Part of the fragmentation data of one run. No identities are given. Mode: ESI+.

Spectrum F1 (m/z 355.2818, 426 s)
115.0527 (4), 127.1082 (6), 147.0831 (5), 171.1384 (2), 181.0582 (4), 193.1474 (6), 197.0745 (2), 207.1391 (6), 245.2272 (3), 253.2840 (6), 255.0059 (3), 263.2375 (11), 308.1986 (2), 313.2899 (5), 318.2047 (4), 331.1566 (3), 331.3051 (8), 338.3389 (3), 353.1559 (4), 353.1969 (6), 353.2627 (7), 355.2798 (100)

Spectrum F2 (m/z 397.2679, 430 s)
80.9471 (15), 107.0681 (20), 111.1214 (20), 149.0238 (20), 179.1054 (11), 187.1533 (17), 206.1230 (15), 213.1664 (14), 268.0900 (11), 283.1100 (11), 311.2935 (8), 316.1471 (8), 317.2977 (8), 323.1504 (8), 327.2983 (8), 331.1666 (24), 354.2978 (14), 355.1221 (9), 359.2585 (8), 369.1922 (9), 395.3629 (36), 397.2735 (100)

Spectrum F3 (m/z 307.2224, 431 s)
95.0838 (21), 96.0835 (8), 109.1038 (11), 123.1223 (6), 162.1336 (1), 165.1260 (5), 169.1275 (8), 175.1478 (4), 177.1275 (15), 179.1493 (5), 187.1461 (4), 192.1415 (4), 211.1605 (4), 222.1335 (2), 244.1666 (7), 260.2386 (2), 261.2220 (10), 262.2166 (3), 305.2377 (7), 307.2231 (100)

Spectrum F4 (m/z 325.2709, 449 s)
95.0836 (40), 98.0640 (30), 99.0828 (36), 163.1404 (31), 167.1434 (26), 191.1714 (28), 243.2123 (20), 245.2352 (29), 246.0370 (23), 246.2281 (26), 260.2241 (27), 262.2390 (25), 263.2313 (37), 265.1077 (43), 277.2182 (32), 279.2296 (100), 280.2259 (57), 289.2522 (50), 323.1816 (22), 323.2221 (34), 323.2629 (37), 325.2684 (85)

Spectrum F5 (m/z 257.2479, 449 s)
101.0591 (19), 171.0327 (10), 197.0770 (10), 234.0110 (3), 239.2287 (4), 257.2516 (100)

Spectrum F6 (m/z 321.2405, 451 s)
81.0722 (9), 93.0673 (8), 95.0861 (9), 109.1002 (11), 119.0812 (8), 129.0923 (8), 151.1101 (6), 153.1670 (12), 173.1302 (7), 193.1582 (5), 201.1735 (5), 203.1762 (5), 207.1703 (5), 217.1515 (9), 223.1694 (6), 247.2372 (5), 263.2346 (13), 271.2372 (7), 280.2469 (6), 289.2471 (7), 319.2214 (12), 321.2386 (100)

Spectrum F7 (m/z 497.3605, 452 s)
113.0995 (4), 191.1478 (5), 203.1866 (4), 207.0953 (6), 208.1329 (4), 223.0966 (5), 231.0579 (4), 240.1795 (4), 249.1783 (5), 259.1465 (8), 273.1758 (4), 355.2562 (4), 367.2491 (4), 369.3021 (4), 372.2661 (6), 381.2713 (15), 395.2837 (4), 439.3037 (5), 440.3252 (5), 495.3057 (7), 495.3388 (15), 497.3588 (100)

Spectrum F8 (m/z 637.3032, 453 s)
156.1064 (6), 167.1078 (6), 181.0339 (7), 227.0509 (12), 239.0499 (13), 260.9967 (8), 323.2485 (6), 324.1117 (6), 336.9876 (6), 337.0256 (21), 337.2389 (7), 393.0817 (29), 469.1204 (12), 475.3056 (7), 525.1753 (24), 559.4114 (44), 560.3924 (8), 581.2406 (49), 582.2457 (20), 601.3217 (7), 635.4366 (9), 637.3020 (100)

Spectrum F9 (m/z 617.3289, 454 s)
95.0853 (4), 96.9230 (3), 99.0429 (4), 162.1351 (3), 188.0991 (3), 213.0308 (3), 223.0692 (3), 225.1040 (3), 251.0154 (3), 307.1149 (3), 310.1679 (3), 313.2590 (4), 317.2416 (4), 331.1443 (4), 343.2008 (4), 352.2375 (4), 361.1959 (4), 497.3796 (13), 498.3819 (6), 538.4435 (3), 615.4366 (4), 617.3309 (100)

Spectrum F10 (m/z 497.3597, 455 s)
101.0957 (4), 133.0871 (4), 175.1460 (3), 192.1954 (6), 257.2271 (4), 261.2451 (3), 262.1941 (6), 304.2259 (3), 343.2253 (5), 353.2590 (3), 369.2413 (4), 379.3314 (4), 381.2761 (26), 382.2755 (7), 394.1875 (4), 417.3512 (4), 423.2836 (3), 439.3202 (4), 439.3623 (3), 457.3506 (3), 495.3488 (7), 497.3592 (100)

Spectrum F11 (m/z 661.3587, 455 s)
82.9463 (4), 115.0748 (4), 191.0285 (4), 213.0485 (5), 241.1033 (3), 246.1487 (4), 266.0975 (4), 335.2471 (14), 345.2462 (3), 347.2612 (12), 348.9463 (3), 349.2116 (4), 349.2744 (5), 367.2367 (3), 389.2472 (4), 405.3069 (7), 537.3700 (4), 541.4061 (18), 542.4032 (6), 581.4678 (6), 603.4402 (4), 661.3539 (100)

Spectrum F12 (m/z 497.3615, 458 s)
125.0955 (4), 133.0851 (5), 191.1068 (4), 233.8009 (3), 239.1246 (3), 243.1389 (3), 249.1510 (3), 301.1803 (4), 357.2425 (3), 367.1550 (3), 369.2484 (3), 373.2810 (3), 381.2763 (21), 382.2866 (4), 423.2834 (4), 439.3231 (8), 455.2413 (7), 478.4199 (4), 480.3446 (4), 494.3732 (4), 495.3506 (11), 497.3585 (100)

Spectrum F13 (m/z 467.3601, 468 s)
407.3293 (100), 408.3303 (23), 409.3366 (5), 465.3448 (11), 467.3597 (45)

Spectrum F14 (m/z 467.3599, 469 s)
407.3288 (100), 408.3303 (28), 409.3313 (4), 465.3413 (7), 467.3604 (55)

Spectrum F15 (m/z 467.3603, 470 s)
407.3284 (100), 408.3341 (32), 465.3526 (11), 467.3640 (73)

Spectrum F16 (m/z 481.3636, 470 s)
137.0516 (3), 157.1246 (4), 203.1313 (3), 207.1169 (2), 226.2520 (3), 229.1885 (2), 251.1188 (4), 257.1660 (4), 279.1885 (2), 281.2191 (3), 302.1450 (3), 303.3105 (3), 398.3274 (3), 419.3420 (2), 426.3723 (2), 436.4886 (4), 449.3050 (3), 463.3975 (4), 464.3967 (4), 478.1644 (2), 479.3431 (5), 481.3619 (100)

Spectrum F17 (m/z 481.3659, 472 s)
85.0271 (3), 97.1010 (3), 163.0707 (2), 191.1005 (2), 195.1315 (2), 225.1090 (3), 239.0887 (2), 239.1404 (3), 266.2517 (2), 299.0603 (3), 332.1711 (2), 337.1947 (2), 339.2972 (2), 395.2160 (2), 398.3379 (2), 423.3372 (2), 440.1394 (3), 441.2853 (2), 479.1845 (2), 479.3075 (4), 479.3535 (10), 481.3673 (100)

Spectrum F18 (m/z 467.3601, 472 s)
99.0468 (23), 124.0849 (16), 161.1304 (15), 174.0803 (19), 177.1144 (16), 206.1384 (16), 207.1387 (12), 223.1202 (11), 337.0992 (19), 340.2356 (13), 353.1844 (12), 375.3582 (17), 381.1566 (15), 406.3404 (11), 407.3244 (100), 427.2834 (14), 428.2815 (13), 464.2963 (17), 464.3404 (14), 465.3334 (20), 465.3943 (12), 467.3669 (31)

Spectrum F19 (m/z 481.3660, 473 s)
83.0539 (9), 85.0226 (7), 86.0677 (8), 109.0960 (7), 137.0572 (8), 177.1663 (6), 194.1553 (8), 197.1889 (7), 237.1012 (7), 248.1555 (5), 256.2275 (10), 261.1743 (6), 280.2619 (6), 293.1695 (6), 303.3021 (6), 419.3623 (5), 423.3470 (11), 430.3706 (5), 463.4076 (6), 479.2426 (6), 479.3539 (10), 481.3668 (100)

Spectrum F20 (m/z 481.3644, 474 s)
102.0614 (4), 111.0837 (4), 160.0772 (3), 177.1520 (3), 179.1053 (4), 181.0825 (4), 223.1770 (3), 244.0085 (3), 269.2079 (5), 277.2070 (4), 280.2613 (4), 299.2088 (3), 314.3187 (3), 321.3183 (4), 339.2507 (5), 407.3334 (4), 423.3131 (3), 438.3352 (3), 478.3628 (4), 479.1454 (4), 479.3472 (3), 481.3669 (100)

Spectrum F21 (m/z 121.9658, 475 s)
103.9538 (10), 121.9659 (100)

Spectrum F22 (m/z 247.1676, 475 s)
124.0848 (100), 247.1696 (81)

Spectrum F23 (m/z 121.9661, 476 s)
121.9659 (100), 122.0030 (14), 122.0583 (5)

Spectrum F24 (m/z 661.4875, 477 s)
117.0876 (4), 118.0922 (5), 175.1300 (5), 176.1346 (13), 192.0690 (6), 213.0649 (5), 223.1465 (5), 236.9559 (8), 243.2915 (7), 316.2476 (6), 337.1117 (6), 339.1342 (5), 349.2733 (10), 353.2428 (10), 359.2607 (5), 371.2966 (5), 377.2662 (5), 413.3736 (6), 435.3324 (9), 659.4301 (5), 659.4695 (5), 661.4828 (100)

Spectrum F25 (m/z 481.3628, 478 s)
117.0560 (5), 172.1324 (4), 213.1660 (4), 242.2089 (6), 266.0762 (4), 266.2437 (5), 270.2364 (8), 272.8920 (4), 280.2616 (8), 283.1921 (4), 295.1260 (7), 309.0557 (5), 351.2664 (8), 366.3353 (4), 368.2842 (6), 385.3385 (6), 413.3071 (4), 423.3205 (5), 439.3186 (7), 478.3577 (5), 479.3453 (9), 481.3660 (100)

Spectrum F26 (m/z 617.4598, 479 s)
159.1051 (2), 177.1109 (3), 221.0728 (2), 226.1611 (2), 229.1156 (2), 233.1717 (2), 244.1712 (2), 270.2469 (2), 274.2511 (2), 287.1637 (3), 292.1338 (2), 292.2731 (2), 293.1425 (2), 299.2428 (3), 311.1034 (2), 317.1720 (3), 424.3313 (2), 448.9678 (2), 486.3543 (2), 527.1956 (2), 614.4177 (2), 617.4589 (100)

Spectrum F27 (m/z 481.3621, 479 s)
95.0856 (9), 100.0810 (8), 125.0662 (7), 145.0840 (6), 183.1752 (9), 193.1056 (7), 229.1058 (8), 235.2081 (7), 241.1422 (7), 242.2101 (9), 268.2592 (6), 277.2334 (7), 280.2607 (6), 280.2823 (9), 321.1961 (5), 324.2825 (6), 337.2437 (6), 421.2193 (6), 463.4026 (7), 479.3131 (11), 479.3514 (21), 481.3589 (100)

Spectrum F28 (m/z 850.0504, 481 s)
209.1617 (8), 227.9232 (9), 228.9018 (7), 232.9281 (7), 282.1984 (8), 289.1186 (7), 299.9282 (7), 360.9199 (8), 395.2266 (8), 411.9446 (14), 442.9942 (7), 451.9583 (10), 477.3558 (9), 543.2803 (8), 563.9637 (12), 583.9642 (12), 655.9916 (9), 675.9846 (15), 694.0278 (7), 807.9969 (100), 809.0196 (27), 850.0472 (35)

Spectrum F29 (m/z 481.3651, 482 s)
95.0858 (3), 140.9565 (3), 145.1159 (4), 197.0777 (3), 206.0801 (3), 227.1603 (3), 239.1534 (4), 264.1535 (3), 309.0592 (3), 337.1138 (3), 343.2931 (4), 359.2523 (4), 363.2167 (3), 421.2660 (4), 448.3484 (3), 463.3946 (18), 464.4062 (6), 479.1772 (3), 479.2767 (6), 479.3302 (4), 479.3715 (7), 481.3640 (100)

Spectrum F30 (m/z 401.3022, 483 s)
123.1151 (7), 147.1212 (5), 165.1231 (7), 203.1373 (7), 233.1636 (6), 254.0846 (9), 257.1335 (7), 299.1810 (4), 315.1452 (7), 316.1959 (7), 334.9619 (8), 342.2863 (6), 359.2500 (7), 365.2738 (6), 383.2827 (5), 383.3255 (9), 399.2863 (6), 399.3134 (14), 401.3010 (100)

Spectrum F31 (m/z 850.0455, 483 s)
233.9045 (6), 234.9645 (5), 243.9548 (5), 245.9419 (7), 258.1499 (7), 271.1845 (5), 289.9435 (5), 317.9362 (12), 366.9944 (6), 412.9529 (5), 419.3242 (7), 471.9646 (7), 485.3296 (6), 501.0030 (6), 543.9735 (5), 675.9864 (6), 765.1675 (5), 808.0004 (100), 809.0003 (10), 810.0012 (6), 848.4384 (5), 850.0492 (67)

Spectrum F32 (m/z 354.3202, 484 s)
115.0533 (19), 133.0983 (11), 141.1164 (16), 207.1718 (14), 213.1591 (13), 233.0764 (13), 254.0727 (16), 275.2384 (14), 291.3141 (4), 307.2639 (26), 308.2659 (32), 313.3064 (5), 314.1974 (9), 315.2886 (17), 329.7899 (13), 331.3025 (65), 332.3068 (37), 335.3013 (27), 335.3333 (10), 339.3205 (12), 352.2809 (7), 354.3178 (100)

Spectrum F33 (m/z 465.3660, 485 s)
149.0568 (20), 151.0361 (24), 169.0399 (27), 186.1825 (17), 201.1187 (22), 207.0908 (18), 210.1535 (21), 220.2148 (30), 235.0931 (25), 239.1985 (30), 267.2112 (18), 277.2219 (42), 293.0942 (21), 319.2171 (25), 407.3388 (21), 421.3670 (23), 429.1736 (19), 445.3565 (20), 463.1690 (22), 463.2808 (20), 463.3398 (100), 463.3707 (47)

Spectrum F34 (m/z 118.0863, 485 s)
98.9467 (4), 118.0878 (100)

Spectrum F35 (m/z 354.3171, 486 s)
123.1186 (27), 125.1345 (23), 166.0590 (25), 238.1353 (15), 245.1509 (16), 261.2612 (15), 272.9676 (11), 279.2545 (13), 293.1391 (14), 296.2831 (10), 301.2424 (13), 307.2706 (38), 308.2683 (24), 313.2849 (18), 331.3072 (100), 332.3029 (25), 349.3201 (23)

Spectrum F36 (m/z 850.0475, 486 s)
155.1126 (6), 175.9820 (5), 213.1190 (7), 245.9333 (5), 246.9153 (6), 256.1551 (6), 299.9258 (6), 303.1191 (6), 406.3372 (7), 453.1118 (6), 459.3120 (6), 486.3533 (6), 493.3669 (6), 543.9634 (8), 552.0015 (7), 563.9708 (10), 573.3737 (6), 675.9553 (8), 676.9975 (5), 808.0011 (100), 809.0049 (21), 850.0417 (52)

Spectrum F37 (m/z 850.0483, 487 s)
214.1116 (5), 297.9493 (5), 319.9309 (7), 339.9503 (6), 348.9822 (5), 388.9810 (4), 543.9651 (6), 563.9642 (7), 583.9709 (6), 675.9868 (9), 695.9962 (7), 789.9854 (4), 808.0004 (100), 809.0044 (34), 850.0416 (15)

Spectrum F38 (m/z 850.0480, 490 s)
228.9214 (9), 231.2075 (8), 236.9597 (11), 258.9702 (9), 299.9236 (12), 320.9201 (9), 328.9898 (7), 387.1756 (10), 505.3586 (9), 543.9769 (16), 544.9558 (11), 573.4104 (9), 583.9825 (11), 636.9619 (7), 655.9712 (9), 675.9760 (25), 676.9674 (11), 677.9594 (7), 807.9973 (100), 808.9938 (13), 809.0319 (8), 850.0402 (47)

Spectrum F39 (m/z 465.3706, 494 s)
137.1244 (6), 177.1116 (9), 195.0957 (5), 218.1292 (6), 237.1031 (10), 250.2569 (8), 253.0705 (7), 278.1775 (6), 279.1593 (11), 295.3273 (3), 297.0870 (7), 298.0069 (4), 299.1456 (3), 337.1953 (5), 368.3213 (5), 379.2245 (6), 397.2347 (5), 405.2282 (3), 421.2980 (3), 463.2509 (8), 463.3273 (11), 465.3685 (100)

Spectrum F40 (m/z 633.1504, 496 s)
130.0893 (24), 151.0714 (28), 165.0799 (25), 193.0845 (19), 224.2014 (24), 261.1685 (19), 280.1000 (25), 357.0553 (23), 358.0701 (19), 359.0488 (18), 371.0999 (20), 374.0914 (39), 391.2243 (18), 403.3366 (21), 413.1754 (20), 431.0897 (19), 461.2362 (25), 557.0581 (18), 559.4180 (19), 575.3837 (38), 631.4762 (39), 633.1589 (100)

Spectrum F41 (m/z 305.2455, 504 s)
151.0986 (11), 285.8181 (18), 303.1366 (23), 305.2415 (100)

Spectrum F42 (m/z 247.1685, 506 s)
123.1149 (13), 124.0863 (100), 125.0916 (28), 171.0990 (11), 190.1118 (9)

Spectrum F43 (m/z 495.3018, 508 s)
125.0951 (1), 169.9838 (2), 177.1123 (2), 184.1118 (2), 193.1177 (1), 195.0962 (2), 200.1924 (2), 221.1474 (2), 252.1328 (2), 263.1690 (2), 280.2594 (2), 355.2510 (2), 364.9706 (1), 374.2885 (2), 381.2768 (2), 450.4442 (2), 466.3891 (2), 476.2922 (2), 492.3795 (2), 493.2299 (2), 493.3727 (6), 495.3011 (100)

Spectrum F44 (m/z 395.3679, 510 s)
97.0669 (38), 107.9646 (27), 147.1227 (35), 158.1053 (15), 159.1183 (39), 160.1181 (19), 179.1528 (28), 223.0925 (34), 226.0806 (17), 227.1782 (15), 247.2459 (25), 276.2852 (22), 293.1609 (9), 303.1145 (11), 323.1790 (30), 335.2183 (11), 335.2937 (22), 377.2859 (22), 393.1929 (27), 393.2297 (35), 393.3011 (100), 395.3625 (83)

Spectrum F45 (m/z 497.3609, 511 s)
123.0413 (11), 143.0714 (10), 143.0981 (10), 165.1248 (8), 183.1017 (11), 193.1297 (15), 195.0820 (7), 195.1011 (11), 223.1077 (10), 248.1285 (10), 255.1180 (11), 267.2633 (9), 283.1184 (8), 351.1422 (8), 355.2630 (9), 356.2657 (17), 399.8254 (10), 466.2224 (9), 482.4543 (12), 494.4066 (10), 495.3052 (36), 497.3610 (100)

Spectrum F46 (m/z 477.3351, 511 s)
93.0704 (12), 99.0436 (14), 135.0824 (11), 137.0561 (15), 138.9996 (15), 191.1722 (12), 193.1612 (11), 215.1729 (14), 235.1977 (11), 262.2401 (12), 263.2283 (10), 335.2532 (14), 351.7072 (11), 391.3099 (10), 400.3303 (10), 405.2924 (12), 461.3588 (14), 462.4619 (14), 474.3497 (10), 475.3044 (16), 475.3299 (10), 477.3281 (100)

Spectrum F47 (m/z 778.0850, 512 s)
110.9942 (11), 119.0845 (9), 125.0784 (9), 203.1355 (9), 213.0944 (10), 234.1893 (10), 234.9671 (9), 235.9658 (11), 269.9964 (9), 292.9157 (10), 313.2119 (9), 484.3783 (11), 493.9523 (9), 533.3580 (10), 561.9803 (9), 583.9700 (10), 693.9890 (100), 694.9962 (18), 696.0066 (9), 736.0422 (49), 737.0467 (11), 775.4424 (14)

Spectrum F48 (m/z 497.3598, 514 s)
85.0490 (8), 112.0870 (7), 119.0885 (10), 144.1113 (10), 183.0635 (9), 196.1107 (8), 235.1254 (11), 241.1810 (8), 249.1571 (9), 267.2240 (9), 297.2214 (13), 339.2108 (12), 355.2704 (16), 356.2511 (8), 369.1931 (9), 399.2914 (7), 480.4545 (14), 481.4287 (13), 495.3015 (30), 495.3800 (15), 495.4518 (14), 497.3623 (100)

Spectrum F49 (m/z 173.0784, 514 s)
133.9305 (8), 173.0770 (100)

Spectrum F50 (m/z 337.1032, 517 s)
107.0836 (14), 111.1119 (14), 123.1204 (10), 179.1415 (13), 233.1472 (8), 278.2122 (10), 279.0418 (10), 292.2313 (9), 294.2856 (12), 296.2946 (6), 297.3146 (11), 298.0570 (3), 308.9101 (10), 319.1840 (10), 335.2223 (7), 335.2544 (17), 337.1080 (100)

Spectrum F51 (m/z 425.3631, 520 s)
109.1003 (12), 137.1311 (15), 149.1287 (14), 156.1041 (11), 161.1313 (15), 163.1458 (10), 165.0967 (10), 177.1667 (16), 199.1496 (11), 203.1626 (9), 217.2047 (9), 231.2019 (14), 235.2044 (11), 241.2370 (12), 247.2081 (16), 269.2250 (12), 271.2375 (12), 325.2913 (11), 339.1794 (9), 342.2853 (11), 351.3034 (17), 425.3660 (100)

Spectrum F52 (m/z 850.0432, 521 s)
236.9679 (4), 299.9219 (9), 320.9241 (6), 340.9201 (5), 543.9423 (5), 563.9601 (6), 635.9592 (5), 655.9692 (9), 675.9722 (6), 676.9805 (5), 807.9999 (100), 809.0092 (14), 810.0091 (5), 850.0450 (32)

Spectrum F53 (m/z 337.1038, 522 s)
97.0998 (16), 123.9127 (10), 142.9354 (15), 179.1821 (23), 183.0628 (17), 215.1088 (11), 226.2157 (17), 235.1211 (4), 259.0881 (11), 289.1436 (13), 297.2798 (10), 298.2910 (8), 321.3232 (22), 334.2286 (5), 335.2190 (23), 337.1058 (100)

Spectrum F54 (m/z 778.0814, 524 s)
117.0917 (40), 175.1295 (56), 211.2045 (14), 233.1723 (18), 255.1575 (12), 273.1840 (13), 291.2209 (13), 314.1955 (10), 323.1908 (14), 327.9833 (10), 361.2447 (10), 409.9437 (17), 429.9506 (10), 541.9550 (11), 561.9938 (10), 693.9942 (100), 695.0034 (31), 736.0467 (39), 737.0369 (19), 775.5385 (12), 776.5435 (11), 778.0820 (53)

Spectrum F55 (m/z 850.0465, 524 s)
216.9484 (5), 247.9292 (4), 248.9157 (6), 299.9238 (5), 388.9835 (5), 411.9552 (4), 451.9490 (7), 543.9675 (6), 655.9946 (4), 675.9699 (11), 695.9966 (5), 807.9988 (100), 808.1172 (5), 809.0021 (26), 810.0115 (4), 850.0466 (50)

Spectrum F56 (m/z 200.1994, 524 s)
102.0924 (11), 123.1178 (8), 200.1983 (100)

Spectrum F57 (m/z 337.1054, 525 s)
85.1003 (12), 111.0776 (12), 135.0765 (15), 151.1100 (17), 165.0937 (10), 169.1258 (23), 170.1511 (11), 185.1771 (17), 210.8777 (5), 233.9056 (12), 236.1440 (12), 255.1490 (14), 265.1052 (15), 278.1510 (12), 289.2489 (12), 298.3104 (8), 317.7965 (9), 321.3253 (23), 334.1859 (9), 335.1893 (10), 335.2687 (16), 337.1072 (100)

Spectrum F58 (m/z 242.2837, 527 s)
223.0998 (7), 242.2845 (100)

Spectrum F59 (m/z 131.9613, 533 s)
103.9536 (18), 121.9644 (100), 122.9561 (14)

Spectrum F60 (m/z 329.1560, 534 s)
87.0527 (11), 175.1012 (7), 183.1721 (13), 194.1237 (7), 207.1342 (11), 207.1766 (18), 237.2184 (8), 286.9021 (6), 327.1675 (8), 327.2431 (9), 327.2665 (17), 329.1562 (100)

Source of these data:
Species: Homo sapiens
Mass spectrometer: maXis
Preparation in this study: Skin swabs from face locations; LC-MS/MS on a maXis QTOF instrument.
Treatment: Colgate facial cleanser
Material: facial skin swab
Time: day 14, 88 hours after use
Title: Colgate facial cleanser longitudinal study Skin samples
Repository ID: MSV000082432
